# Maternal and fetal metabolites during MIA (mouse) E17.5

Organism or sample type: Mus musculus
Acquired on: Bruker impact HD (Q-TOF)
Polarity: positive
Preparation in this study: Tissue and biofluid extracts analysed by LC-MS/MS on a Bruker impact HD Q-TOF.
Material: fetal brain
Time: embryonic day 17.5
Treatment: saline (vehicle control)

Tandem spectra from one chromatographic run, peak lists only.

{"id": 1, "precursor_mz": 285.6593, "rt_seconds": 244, "peaks": [[228.9791,1000],[125.0023,860],[136.9331,804],[184.0717,776],[162.9491,458],[277.1606,448],[154.9485,430],[276.7932,421],[192.9612,402],[258.7879,355],[265.1310,355],[167.1442,346],[180.9616,336],[261.1117,308],[138.1248,290],[261.9804,290],[214.1208,280],[226.0165,271],[219.0238,262],[112.9918,252],[158.0369,252],[190.9667,252],[280.3224,252],[235.9605,243],[265.0036,243],[214.0108,234],[276.8589,224],[214.1441,215]]}

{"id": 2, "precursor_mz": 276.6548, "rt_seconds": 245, "peaks": [[167.0464,1000],[172.9532,696],[184.0736,643],[275.0999,643],[158.0500,607],[267.9743,589],[124.9978,482],[258.0325,464],[167.1053,447],[181.0142,447],[197.9818,447],[154.9422,428],[228.9818,428],[81.0638,411],[206.9313,411],[98.1042,393],[175.1537,375],[246.9846,375],[180.9440,357],[232.9570,357],[243.2102,357],[229.0626,339],[198.9669,322],[270.9622,303]]}

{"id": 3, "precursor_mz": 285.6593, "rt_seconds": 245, "peaks": [[124.9995,1000],[184.0737,824],[277.1668,571],[276.8425,539],[212.1248,461],[244.0210,450],[270.1823,417],[116.0729,406],[166.0637,385],[184.0045,363],[180.9590,341],[136.9260,297],[262.0432,297],[109.0986,286],[169.0884,286],[166.8427,275],[184.7796,275],[212.1002,275],[228.9781,275],[127.0029,253],[139.0092,253],[250.0918,253],[203.9765,242],[104.1101,231],[118.9223,231],[146.9879,231],[192.9549,231],[198.1221,231]]}

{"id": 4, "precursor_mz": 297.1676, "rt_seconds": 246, "peaks": [[256.0081,1000],[184.0769,922],[240.0974,733],[109.1015,656],[149.0946,622],[276.1595,611],[235.1793,589],[286.1569,578],[294.1472,578],[257.1497,556],[276.1376,500],[295.1922,400],[277.8926,389],[120.0878,378],[166.0272,355],[167.0444,355],[220.0217,355],[235.1432,355],[111.1189,344],[210.0469,344],[85.1013,333],[236.1094,322],[112.9938,311],[179.1071,311],[262.9863,311],[100.9918,300],[124.1237,300],[191.1512,289]]}

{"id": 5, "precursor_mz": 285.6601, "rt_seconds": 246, "peaks": [[277.1497,1000],[184.0774,704],[162.9510,676],[212.1089,620],[270.1825,577],[258.0453,563],[241.2227,507],[136.9281,493],[151.1508,479],[243.1356,479],[175.0267,451],[268.1487,451],[220.8195,408],[86.0984,394],[271.2205,380],[156.0102,366],[231.1994,366],[231.0999,352],[194.9349,324],[118.9243,310],[121.1008,310],[200.9500,310],[213.0054,310],[276.8387,268],[154.9487,254],[149.0147,239],[268.2650,239],[269.1870,239]]}

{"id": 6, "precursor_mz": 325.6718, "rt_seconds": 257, "peaks": [[290.1639,1000],[281.1600,492],[184.0720,428],[301.3643,196],[158.0430,172],[307.2516,168],[240.1049,148],[297.1557,148],[290.1264,128],[272.9863,124],[178.0594,120],[223.0106,120],[286.0826,120],[143.0891,116],[304.1515,112],[105.1083,104],[167.0284,104],[216.9792,92],[151.1208,88],[308.2344,88],[198.9742,84],[228.9861,84],[277.8568,84],[121.0980,80],[195.1160,80],[233.0084,80],[267.1584,80],[285.1873,80]]}

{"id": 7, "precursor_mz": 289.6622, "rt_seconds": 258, "peaks": [[184.0742,1000],[240.0934,1000],[187.0996,959],[272.1994,959],[121.1072,896],[256.0023,896],[82.0730,813],[159.0464,792],[140.8768,729],[277.1295,729],[86.0973,708],[104.1090,708],[146.0974,708],[148.1136,708],[196.1485,708],[253.1181,708],[260.8270,708],[269.0885,708],[265.2579,688],[143.0013,646],[258.2377,625],[261.1314,625],[212.9234,563],[213.9542,542],[270.9571,542],[210.9756,521],[217.0418,521],[281.1624,521]]}

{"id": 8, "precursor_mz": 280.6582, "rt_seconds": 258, "peaks": [[184.0749,1000],[104.1062,366],[149.0137,299],[216.9859,296],[125.0023,270],[198.9692,264],[240.0950,255],[112.9921,197],[162.9447,173],[246.9922,161],[136.9324,147],[190.9585,147],[242.2937,135],[228.9769,114],[87.0262,111],[130.9984,111],[137.0091,111],[182.0358,109],[174.8854,94],[251.0903,94],[272.1559,88],[164.8509,82],[176.0554,82],[178.1398,82],[180.9591,76],[181.0280,76]]}

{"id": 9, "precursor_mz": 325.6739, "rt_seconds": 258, "peaks": [[290.1671,1000],[281.1561,465],[125.0001,394],[228.9803,339],[296.0588,306],[314.0677,295],[286.7795,257],[198.9675,240],[288.8651,240],[158.0422,229],[300.9084,229],[184.0735,197],[301.1757,197],[167.0226,180],[281.0811,169],[115.0218,153],[216.9884,153],[282.1553,153],[122.0142,137],[149.0142,131],[97.0645,126],[267.2382,126],[280.8890,126],[284.0123,126],[107.0861,120],[185.0835,120],[263.1695,120],[294.7522,120]]}

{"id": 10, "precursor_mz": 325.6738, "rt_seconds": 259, "peaks": [[290.1646,1000],[184.0756,331],[228.9866,328],[198.9757,207],[281.1562,187],[112.9919,184],[104.1080,154],[254.9954,124],[301.1652,124],[158.0443,110],[288.2448,104],[136.9328,100],[248.0146,100],[176.9584,97],[153.0404,90],[250.9671,84],[280.8085,84],[313.7006,84],[154.9456,80],[294.1567,80],[86.0937,74],[115.0582,74],[125.0009,70],[157.0984,70],[308.2664,70],[316.0883,70],[149.0054,67],[246.9847,67]]}

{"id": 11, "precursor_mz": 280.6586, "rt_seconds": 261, "peaks": [[210.9687,1000],[180.9578,981],[124.9976,907],[184.0751,759],[161.1925,722],[159.0299,667],[246.9750,593],[185.1526,574],[228.9786,574],[240.0982,556],[147.1207,537],[149.0206,537],[167.0082,537],[242.2835,537],[79.0546,519],[179.1452,519],[127.0019,463],[158.0146,463],[256.9573,444],[277.0972,426],[163.0229,407],[239.0120,407],[257.0140,407],[118.8884,389],[214.0856,370]]}

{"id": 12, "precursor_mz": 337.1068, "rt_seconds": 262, "peaks": [[337.1083,1000],[299.1617,382],[161.0960,347],[277.1599,226],[281.2488,201],[237.0029,191],[161.0652,181],[166.9874,176],[235.1666,176],[335.2188,171],[195.0241,161],[247.0405,161],[88.9845,156],[253.0824,151],[263.9792,146],[244.9070,136],[265.9879,131],[290.1595,126],[136.9327,121],[137.0577,121],[203.1087,121],[331.2204,121],[135.0060,116],[187.9834,116],[317.2129,111],[326.1432,111],[159.0120,106],[280.2616,106]]}

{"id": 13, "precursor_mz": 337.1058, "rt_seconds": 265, "peaks": [[337.1020,1000],[281.2471,119],[168.0501,115],[156.0783,105],[198.9162,105],[295.9108,92],[127.0423,85],[274.0099,85],[110.0646,78],[161.1018,78],[192.8886,78],[210.9739,75],[219.9746,75],[318.2475,75],[131.0018,71],[182.1592,71],[241.9740,71],[335.1972,71],[289.1324,68],[296.9790,64],[321.2122,61],[150.9715,58],[312.8697,58],[252.1902,54],[328.8775,54],[328.9614,54],[332.1227,54],[335.2312,47]]}

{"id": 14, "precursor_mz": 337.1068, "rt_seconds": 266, "peaks": [[337.1046,1000],[163.1471,171],[270.0803,162],[165.0912,149],[184.0683,149],[299.1643,149],[262.9448,131],[205.9666,126],[216.9846,126],[262.7218,126],[289.1663,126],[292.0998,126],[273.3094,122],[135.1243,117],[138.0239,117],[192.9709,117],[281.2449,117],[295.1355,108],[313.0517,99],[209.1139,86],[294.0696,86],[165.0440,81],[278.1785,81],[131.0014,77],[335.2275,72],[317.0506,68],[174.9785,59],[201.0532,54]]}

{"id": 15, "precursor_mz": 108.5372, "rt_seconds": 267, "peaks": [[98.5135,1000],[96.0088,199],[87.0044,177],[100.4579,125],[96.5404,92],[97.5144,92],[96.5134,61]]}

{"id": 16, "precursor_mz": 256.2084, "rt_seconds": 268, "peaks": [[256.2063,1000],[186.1418,154],[179.1021,126],[213.9685,118],[198.1179,110],[227.9322,110],[214.1600,106],[163.1478,102],[139.1481,98],[227.1706,94],[237.2221,94],[143.9968,91],[238.0530,91],[149.1030,87],[172.1038,87],[166.0491,83],[124.1108,75],[199.9898,71],[254.1967,67],[147.0712,63],[213.0423,55],[193.0014,47]]}

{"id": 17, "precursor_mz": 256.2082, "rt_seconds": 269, "peaks": [[256.2055,1000],[172.1237,223],[186.1282,125],[79.0521,121],[150.0153,117],[230.9793,117],[132.8874,109],[181.0949,109],[174.1024,102],[136.9335,94],[161.9169,94],[226.1552,94],[184.1157,90],[200.1555,82],[232.9610,82],[159.1138,78],[223.1786,78],[215.1225,74],[211.0930,70],[201.8189,47]]}

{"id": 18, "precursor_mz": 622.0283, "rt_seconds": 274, "peaks": [[622.0290,1000],[184.0755,124],[283.0211,101],[558.0279,81],[285.9626,64],[475.9970,63],[321.2423,59],[413.9768,59],[619.3727,57],[290.9258,53],[267.9430,50],[388.8826,50],[411.9842,49],[542.1677,47],[394.1653,46],[587.3139,46],[620.4539,46],[167.9406,45],[564.7522,42],[245.9367,41],[349.9579,41],[353.9381,40],[576.0176,40],[539.9828,39],[165.0898,38],[247.9387,38],[353.1991,38],[178.9846,36]]}

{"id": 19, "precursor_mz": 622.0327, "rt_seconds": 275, "peaks": [[622.0316,1000],[283.0215,106],[540.0187,88],[341.3044,67],[291.9398,59],[620.3527,51],[477.9971,50],[285.9541,49],[522.9645,48],[558.0288,46],[329.9635,40],[393.9730,40],[457.9904,38],[475.9962,38],[272.9149,35],[213.0018,33],[428.8482,33],[333.9536,31],[209.0923,30],[547.3052,30],[602.3798,29],[245.9123,28],[386.3272,28],[413.9773,28],[427.2744,27],[530.1280,27],[542.9866,27],[619.3708,27]]}

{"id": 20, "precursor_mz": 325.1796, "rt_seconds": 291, "peaks": [[325.1788,1000],[283.1334,188],[292.1439,188],[88.0380,156],[136.9299,119],[312.0493,113],[154.9409,110],[228.9836,104],[182.0301,99],[255.1872,99],[232.1462,93],[237.1728,90],[150.0163,87],[239.0696,87],[221.1179,84],[301.1486,84],[316.3279,84],[321.1162,84],[173.0931,81],[254.9583,78],[172.9539,75],[220.9564,70],[292.1038,70],[295.9866,70],[81.0727,67],[89.0407,67],[306.2805,67],[106.0474,64]]}

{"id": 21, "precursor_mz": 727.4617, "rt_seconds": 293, "peaks": [[727.4611,1000],[184.0745,57],[641.3544,33],[639.2777,30],[642.3585,25],[724.5180,18],[364.3078,14],[408.2509,12],[200.1074,11],[214.1157,11],[339.2854,11],[725.4989,11],[243.1189,10],[723.4967,10],[311.1175,10],[341.3036,10],[478.3304,10],[664.4040,10],[484.4611,9],[635.0239,9],[521.3920,8],[136.9353,8],[223.1531,8],[260.1142,8],[262.2368,8],[725.3130,8],[265.2701,8],[524.5354,8]]}

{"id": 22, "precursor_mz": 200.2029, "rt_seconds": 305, "peaks": [[200.2057,1000],[84.0813,167],[114.9750,146],[173.1331,115],[190.0408,97],[182.9628,94],[183.1051,85],[186.1371,85],[177.9490,67],[183.0181,67]]}

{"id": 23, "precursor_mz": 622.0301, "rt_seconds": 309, "peaks": [[622.0292,1000],[274.9330,121],[455.9880,86],[540.0063,86],[331.9525,77],[415.9720,65],[184.0718,57],[247.9360,56],[619.3817,56],[313.2825,52],[497.5690,52],[393.9701,49],[475.9864,49],[373.2504,44],[384.0115,41],[441.3235,41],[89.0612,38],[209.0297,38],[413.9547,38],[336.9547,37],[469.9006,37],[478.0055,37],[288.9382,36],[620.2817,36],[209.9670,35],[274.0898,35],[448.7677,35],[464.9154,35]]}

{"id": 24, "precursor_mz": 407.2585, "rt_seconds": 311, "peaks": [[169.0272,1000],[112.9996,229],[331.2134,146],[397.0449,135],[359.2563,132],[203.1143,115],[226.0787,108],[349.2227,108],[117.9967,104],[161.0983,104],[95.0181,101],[395.7717,97],[149.1316,90],[361.2092,87],[125.0024,83],[396.2789,83],[86.0893,80],[120.0802,80],[154.9322,80],[310.2239,80],[313.2120,80],[163.0173,76],[343.1925,76],[365.8757,76],[395.7340,76],[170.0269,69],[328.1843,69],[355.2154,69]]}

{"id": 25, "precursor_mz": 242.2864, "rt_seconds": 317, "peaks": [[242.2885,1000],[200.1972,187],[234.0222,123],[184.0729,93],[218.2047,87],[107.9684,84],[188.0685,78],[222.1269,78],[168.0778,75],[189.0651,75],[150.9255,69],[217.0030,63],[183.0027,57],[211.0224,57],[190.9858,51]]}

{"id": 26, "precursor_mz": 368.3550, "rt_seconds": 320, "peaks": [[309.2787,1000],[368.3590,937],[310.2823,301],[95.0884,174],[161.1374,139],[133.1023,136],[277.2148,111],[319.2262,108],[338.2364,101],[106.0527,95],[109.1045,95],[278.2289,92],[184.8645,89],[88.0427,85],[337.2379,82],[366.1416,82],[145.0081,79],[175.1474,79],[246.9922,79],[284.9279,76],[306.1978,76],[365.1645,76],[128.9870,73],[157.0900,73],[288.2033,73],[145.1060,70],[273.1762,70],[275.1519,70]]}

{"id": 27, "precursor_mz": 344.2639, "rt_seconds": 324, "peaks": [[344.2635,1000],[283.2667,376],[342.3371,239],[342.2617,177],[264.9903,153],[272.2942,149],[147.0488,118],[174.9778,114],[228.0922,114],[342.6927,114],[245.0990,110],[184.1454,94],[88.0367,90],[240.2513,90],[111.1190,86],[163.0393,86],[323.6726,86],[179.1833,78],[240.2732,78],[83.0859,75],[101.0419,75],[325.2585,71],[131.0912,63],[298.2649,63],[318.8838,63],[214.0081,51]]}

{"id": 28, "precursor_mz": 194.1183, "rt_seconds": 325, "peaks": [[194.1209,1000],[192.0074,148],[128.9968,136],[135.0481,123],[119.9878,107],[135.0388,107],[184.0123,103],[167.0247,86],[149.0009,82],[133.0855,74]]}

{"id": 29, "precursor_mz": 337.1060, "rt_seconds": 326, "peaks": [[337.1102,1000],[266.0280,135],[331.2223,135],[222.9440,131],[282.0164,126],[283.0233,122],[268.1322,108],[335.1889,108],[262.9833,104],[270.9775,95],[279.2292,90],[275.1335,86],[311.1856,81],[245.2228,77],[335.2546,77],[332.9151,72],[141.0944,63]]}

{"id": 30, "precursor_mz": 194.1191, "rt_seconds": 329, "peaks": [[194.1219,1000],[135.0460,279],[182.0887,138],[146.9989,125],[171.9227,125],[173.0032,101],[164.9810,97],[119.0046,85],[190.9892,81],[184.0183,73],[156.0023,49]]}

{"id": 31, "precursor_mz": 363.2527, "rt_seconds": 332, "peaks": [[363.2532,1000],[316.1531,140],[312.3053,136],[247.9597,123],[317.9299,123],[184.1156,115],[271.2670,111],[319.0086,111],[226.0861,106],[261.2151,106],[196.0728,102],[312.2632,102],[338.9969,102],[320.9860,98],[272.8284,94],[288.0819,94],[361.2754,94],[241.0027,85],[324.2728,85],[268.9354,81],[356.9160,81],[301.1706,68],[319.3232,60],[335.0269,51]]}

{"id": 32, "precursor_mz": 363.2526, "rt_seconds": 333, "peaks": [[363.2496,1000],[278.9446,123],[322.2494,116],[227.9024,100],[246.9284,90],[161.1350,76],[266.9615,76],[184.0752,70],[333.0398,70],[350.3003,70],[286.0318,63],[321.8423,63],[348.9576,60],[361.1556,60],[361.2277,60]]}

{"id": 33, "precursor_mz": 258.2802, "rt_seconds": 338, "peaks": [[258.2794,1000],[225.1291,171],[223.0466,161],[167.0588,103],[85.0988,100],[184.9859,100],[132.0716,97],[236.9574,87],[255.1915,87],[232.9880,71],[85.0878,68]]}

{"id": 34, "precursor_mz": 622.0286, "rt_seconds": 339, "peaks": [[622.0292,1000],[619.4351,155],[620.4402,119],[540.0103,106],[309.9639,61],[311.9515,54],[618.4489,52],[349.9633,50],[446.2374,49],[501.7638,48],[334.9447,45],[408.2092,45],[478.0075,45],[480.7448,45],[524.2556,45],[555.7693,45],[619.2667,44],[416.9558,41],[473.1251,41],[480.2007,41],[172.9434,40],[227.9087,40],[168.9935,38],[468.0669,38],[478.3233,38],[530.2085,38],[305.9567,37],[576.3079,37]]}

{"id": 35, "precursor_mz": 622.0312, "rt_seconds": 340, "peaks": [[622.0270,1000],[619.4376,794],[620.4464,270],[558.0067,76],[619.3806,75],[413.9717,67],[243.9431,62],[329.9482,58],[540.0068,57],[495.1648,47],[477.9909,46],[288.9412,44],[257.9293,42],[343.2049,42],[595.8596,42],[289.9427,41],[620.3539,41],[260.1399,40],[401.2565,40],[244.0374,39],[166.0104,37],[455.9775,36],[459.1025,36],[254.9348,35],[549.8890,34],[614.1632,34],[485.2056,33],[516.9955,32]]}

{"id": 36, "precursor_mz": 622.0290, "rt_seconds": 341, "peaks": [[622.0292,1000],[619.4385,689],[620.4446,265],[619.3741,51],[289.9456,45],[184.0723,43],[540.0058,43],[619.3024,42],[478.0026,38],[411.9860,33],[291.9517,33],[420.2234,30]]}

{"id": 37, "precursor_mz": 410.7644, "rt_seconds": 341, "peaks": [[343.1989,1000],[361.2035,411],[410.7693,351],[339.2190,294],[344.1969,206],[335.1937,194],[362.2110,145],[371.2709,145],[406.8390,145],[358.0386,141],[384.9489,137],[310.3381,133],[384.1791,133],[107.0851,129],[276.0546,129],[362.1005,129],[303.2110,125],[345.1996,125],[387.7473,121],[339.1805,117],[158.9302,109],[229.0723,109],[334.2485,109],[363.2032,109],[381.7383,109],[364.6550,105],[168.9968,101],[343.3347,97]]}

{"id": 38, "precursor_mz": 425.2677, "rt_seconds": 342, "peaks": [[425.2671,1000],[85.0267,565],[339.2231,308],[367.1925,298],[113.0013,268],[184.0769,268],[419.2511,227],[237.1893,187],[404.7643,182],[247.9884,177],[345.2153,167],[332.0949,162],[349.2188,162],[136.9336,157],[313.2705,151],[348.8605,151],[369.3058,151],[380.0382,151],[88.0417,146],[414.2728,141],[181.0268,136],[236.0019,131],[331.2126,131],[204.9075,126],[400.0334,121],[314.2744,116],[280.1300,111],[359.1915,111]]}

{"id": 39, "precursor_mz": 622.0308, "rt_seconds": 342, "peaks": [[622.0306,1000],[619.4384,781],[620.4460,232],[619.3470,80],[540.0051,68],[267.9407,55],[455.9906,53],[248.9816,50],[265.2714,50],[291.9508,50],[558.0197,50],[274.0944,48],[475.9968,46],[579.4572,42],[373.9777,39],[393.9793,39],[351.9605,38],[577.9112,38],[243.9577,37],[269.9368,37],[381.7503,37],[579.8782,36],[160.8803,35],[289.9418,33],[555.2252,33],[577.7387,33],[619.7587,33],[104.1045,32]]}

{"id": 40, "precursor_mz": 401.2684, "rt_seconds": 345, "peaks": [[401.2675,1000],[399.3116,166],[343.1915,69],[339.2214,55],[340.2329,48],[86.0969,44],[313.2108,42],[381.7543,41],[399.7090,34],[216.9812,28],[398.7693,28],[95.0856,26],[343.1534,24],[359.1945,24],[163.0173,24],[373.0440,24],[228.9782,22],[301.9949,22],[357.2102,22],[382.2617,21],[362.2405,21],[85.9950,20],[163.1006,20],[209.1181,19],[317.9858,19],[331.2258,19],[344.1880,19],[240.0333,19]]}

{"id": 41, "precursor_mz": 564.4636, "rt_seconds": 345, "peaks": [[564.4653,1000],[270.2825,212],[562.3817,69],[321.2099,56],[450.3164,53],[546.4624,50],[322.2052,44],[149.0168,43],[343.1990,40],[361.2068,39],[486.9242,39],[382.2653,38],[479.3439,38],[221.1211,37],[271.2831,37],[562.2921,36],[175.1150,35],[288.9745,34],[561.8906,34],[137.1048,32],[409.4813,32],[179.0423,31],[272.9566,31],[562.3421,31],[253.9876,30],[354.6720,29],[487.1905,29],[399.7646,28]]}

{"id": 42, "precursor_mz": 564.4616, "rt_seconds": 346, "peaks": [[564.4605,1000],[270.2803,166],[561.8895,68],[321.2104,66],[478.3234,45],[374.1063,42],[451.2977,37],[481.3787,36],[128.0482,33],[322.2034,33],[409.7770,31],[477.2282,31],[271.2808,30],[343.1988,30],[398.0660,30],[410.7729,29],[121.1009,28],[362.2666,25],[403.0099,25],[467.0081,25],[183.0330,24],[188.7984,23],[398.2648,23],[520.3242,23],[109.0991,22],[127.0391,22],[191.1093,22],[504.3800,22]]}

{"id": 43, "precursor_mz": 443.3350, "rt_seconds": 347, "peaks": [[443.3363,1000],[399.7698,121],[424.7379,60],[425.7810,53],[357.2305,46],[441.2980,45],[212.9865,39],[339.2108,37],[340.2328,37],[223.0846,34],[400.1866,34],[403.7705,33],[162.9739,32],[181.0313,31],[381.7590,31],[292.1562,30],[262.1319,29],[298.2235,29],[377.1212,29],[382.1788,29],[343.0962,28],[262.0937,26],[402.9980,26],[424.1935,26],[427.6921,26],[314.2098,25],[331.2249,25],[360.1221,25]]}

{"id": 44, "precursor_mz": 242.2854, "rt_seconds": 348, "peaks": [[242.2886,1000],[198.1047,140],[166.0182,92],[175.0932,89],[219.1290,86],[88.9852,77]]}

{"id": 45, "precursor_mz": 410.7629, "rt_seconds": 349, "peaks": [[343.1966,1000],[410.7668,501],[361.2128,469],[163.0174,294],[331.2206,166],[344.2158,145],[125.0016,140],[166.0670,131],[279.9922,122],[262.0010,107],[308.1288,107],[376.9911,98],[198.9664,95],[174.9934,92],[190.9649,92],[372.7533,92],[408.4243,92],[391.1868,89],[181.0325,86],[365.1646,86],[331.1970,83],[348.1939,83],[350.1981,83],[313.0311,80],[379.8368,80],[104.0737,74],[276.0940,74],[294.1143,74]]}

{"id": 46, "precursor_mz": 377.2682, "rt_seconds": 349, "peaks": [[377.2637,1000],[287.2378,331],[195.1258,274],[347.6565,214],[167.0389,165],[121.1055,154],[375.2454,128],[133.0667,124],[227.0889,117],[119.0701,105],[232.8552,102],[119.0833,98],[311.1911,98],[144.0908,94],[189.1624,94],[213.1653,94],[343.1165,94],[302.1130,86],[198.9962,83],[212.9400,83],[207.2170,79],[215.1098,79],[237.1698,79],[259.1741,79],[375.2801,79],[146.0144,71],[297.1436,71],[339.6686,71]]}

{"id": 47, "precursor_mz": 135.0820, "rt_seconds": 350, "peaks": [[135.0814,1000],[107.0525,187],[95.0489,97]]}

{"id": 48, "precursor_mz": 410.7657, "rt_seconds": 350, "peaks": [[343.1970,1000],[410.7669,435],[361.2039,297],[124.9962,195],[163.0174,164],[340.1643,158],[285.1761,144],[339.2149,141],[373.4036,130],[381.7238,116],[367.7259,110],[343.2794,102],[271.0586,93],[211.2072,90],[331.2178,90],[332.2217,88],[344.1923,88],[345.1906,88],[397.7650,88],[107.0868,85],[167.0770,82],[343.1278,82],[281.1134,79],[301.2226,79],[327.1717,79],[344.1533,79],[149.0130,76],[239.2467,76]]}

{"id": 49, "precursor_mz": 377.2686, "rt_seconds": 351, "peaks": [[338.1049,1000],[319.0666,973],[195.1199,946],[88.0451,919],[134.1059,892],[305.9618,838],[185.1349,784],[330.0487,784],[360.7525,784],[109.0991,730],[189.1300,730],[327.0372,730],[259.2077,676],[354.7214,676],[149.0954,649],[196.1176,649],[337.2102,622],[135.1143,595],[273.1344,568],[287.2343,568],[312.9921,568],[347.2924,568],[375.2300,541],[346.9355,486],[335.2092,459],[190.9656,432],[269.2299,351],[125.8845,324]]}

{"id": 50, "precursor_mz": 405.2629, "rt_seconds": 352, "peaks": [[405.2610,1000],[331.2139,111],[395.7611,111],[344.2036,101],[343.2050,94],[172.9542,92],[283.1279,88],[343.1682,76],[402.2497,69],[402.6841,69],[385.2514,67],[154.9547,63],[176.0327,63],[295.1819,63],[338.9748,59],[310.3056,57],[104.1086,54],[239.2436,54],[347.1711,54],[122.0255,50],[357.6947,50],[251.9241,48],[333.8075,48],[118.9743,46],[292.1374,46],[228.9658,44],[359.2609,44],[161.1351,42]]}

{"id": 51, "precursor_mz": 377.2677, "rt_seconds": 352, "peaks": [[377.2630,1000],[329.2202,240],[241.2079,225],[161.1366,165],[270.1977,145],[271.8947,130],[308.8938,125],[243.2137,120],[297.2686,120],[353.1380,115],[374.9742,115],[348.9531,110],[121.0974,100],[163.1372,100],[215.0769,100],[271.1193,100],[295.0243,100],[81.0695,95],[293.2099,90],[335.1790,90],[135.0813,85],[242.0795,85],[348.2670,70],[369.0904,65],[370.8640,55]]}
